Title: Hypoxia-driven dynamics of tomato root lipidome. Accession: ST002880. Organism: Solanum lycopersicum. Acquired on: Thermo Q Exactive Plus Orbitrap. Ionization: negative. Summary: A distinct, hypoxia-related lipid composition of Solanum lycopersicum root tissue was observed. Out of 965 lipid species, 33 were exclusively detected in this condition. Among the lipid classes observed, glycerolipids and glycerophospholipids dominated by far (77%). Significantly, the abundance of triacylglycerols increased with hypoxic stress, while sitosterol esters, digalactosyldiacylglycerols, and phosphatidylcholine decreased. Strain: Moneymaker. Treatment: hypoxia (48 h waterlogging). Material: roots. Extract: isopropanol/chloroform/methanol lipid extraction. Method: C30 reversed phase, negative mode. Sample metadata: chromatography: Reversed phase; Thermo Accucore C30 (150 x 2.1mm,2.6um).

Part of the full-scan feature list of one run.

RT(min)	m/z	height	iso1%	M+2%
1.79	412.2495	1.1e5	-	-
1.79	383.2230	1.1e5	-	-
1.79	483.2656	5.9e4	-	-
1.79	362.8754	5.8e4	-	-
1.79	161.9345	5.6e4	-	-
1.79	331.8287	5.6e4	-	-
1.81	221.1542	5.0e5	16	-
1.81	291.1966	2.0e5	-	-
1.81	144.9782	1.2e5	-	-
1.81	270.2077	1.0e5	-	-
1.81	393.2494	6.4e4	-	-
1.84	295.2278	3.3e5	19	-
1.84	134.9206	2.8e5	-	-
1.84	423.2754	6.7e4	-	-
1.84	132.9711	5.7e4	-	-
1.84	103.9298	5.1e4	-	-
1.86	474.2625	4.4e5	29	-
1.86	102.9305	2.6e5	-	-
1.86	148.9379	1.5e5	-	-
1.86	291.1604	1.4e5	-	-
1.86	158.9100	8.2e4	-	-
1.86	115.9405	6.9e4	-	-
1.86	132.8725	5.6e4	-	-
1.89	130.9277	5.1e5	-	-
1.89	351.0905	1.7e5	28	-
1.89	215.8454	1.3e5	-	-
1.89	158.9817	1.2e5	-	-
1.89	380.0932	1.1e5	-	-
1.89	159.0390	1.0e5	-	-
1.89	595.2891	7.9e4	-	-
1.92	131.9144	3.7e5	-	-
1.92	115.9595	2.0e5	17	-
1.92	160.9173	1.9e5	-	-
1.92	144.9793	1.2e5	-	-
1.92	159.9381	9.7e4	-	-
1.92	116.9679	9.2e4	-	-
1.92	198.9214	9.1e4	-	-
1.92	214.8588	8.1e4	-	-
1.92	132.9722	5.4e4	-	-
1.94	358.9764	2.4e5	-	-
1.94	113.0231	2.2e5	-	-
1.94	360.9735	2.2e5	-	-
1.94	190.9204	2.1e5	-	-
1.94	312.9709	1.4e5	-	-
1.94	314.9679	1.2e5	-	-
1.94	116.9312	1.1e5	-	-
1.94	485.2791	6.1e4	-	-
1.94	176.9123	5.5e4	-	-
1.94	235.1701	5.3e4	-	-
1.94	104.9275	5.2e4	-	-
1.97	413.1906	1.2e5	39	-
1.97	431.2204	6.5e4	-	-
1.97	424.2472	5.1e4	-	-
1.97	230.9555	5.1e4	-	-
2.00	102.9364	7.0e4	-	-
2.00	341.2333	5.4e4	-	-
2.02	112.9977	6.2e4	-	-
2.08	190.9275	1.8e5	-	-
2.10	144.9276	1.1e5	-	-
2.10	293.8698	1.1e5	27	-
2.10	507.2727	5.8e4	-	-
2.13	148.9177	2.8e5	-	-
2.13	346.1448	1.1e5	-	-
2.13	538.3150	1.1e5	34	-
2.18	566.3369	1.2e5	-	-
2.18	351.1846	7.4e4	-	-
2.21	373.1690	7.0e4	-	-
2.21	305.2157	6.2e4	-	-
2.24	146.9265	2.4e5	-	-
2.24	526.3149	2.3e5	27	-
2.24	452.2785	1.0e5	-	-
2.24	193.9306	9.7e4	-	-
2.24	157.8999	8.4e4	-	-
2.24	132.9150	5.8e4	-	-
2.24	295.1374	4.9e4	-	-
2.26	426.2651	3.7e5	32	-
2.26	147.9200	3.1e5	-	-
2.26	362.0681	1.8e5	-	-
2.26	144.9279	1.3e5	-	-
2.26	441.2529	1.2e5	-	-
2.26	450.2625	9.0e4	-	-
2.26	392.0934	8.8e4	-	-
2.26	384.1897	8.7e4	-	-
2.26	158.9811	8.5e4	-	-
2.26	294.2155	6.9e4	-	-
2.26	251.1481	5.9e4	-	-
2.26	132.8727	5.2e4	-	-
2.29	472.2704	2.5e5	35	-
2.29	115.9136	1.6e5	-	-
2.29	113.0231	1.4e5	-	-
2.29	418.8762	1.1e5	-	-
2.29	112.9800	9.0e4	-	-
2.29	438.1353	8.3e4	-	-
2.29	405.1859	6.2e4	-	-
2.29	393.1376	5.9e4	-	-
2.29	529.3031	4.9e4	-	-
2.32	433.1809	2.2e5	35	-
2.32	485.2788	6.3e4	-	-
2.32	497.1792	5.8e4	-	-
2.34	438.2626	2.4e5	21	-
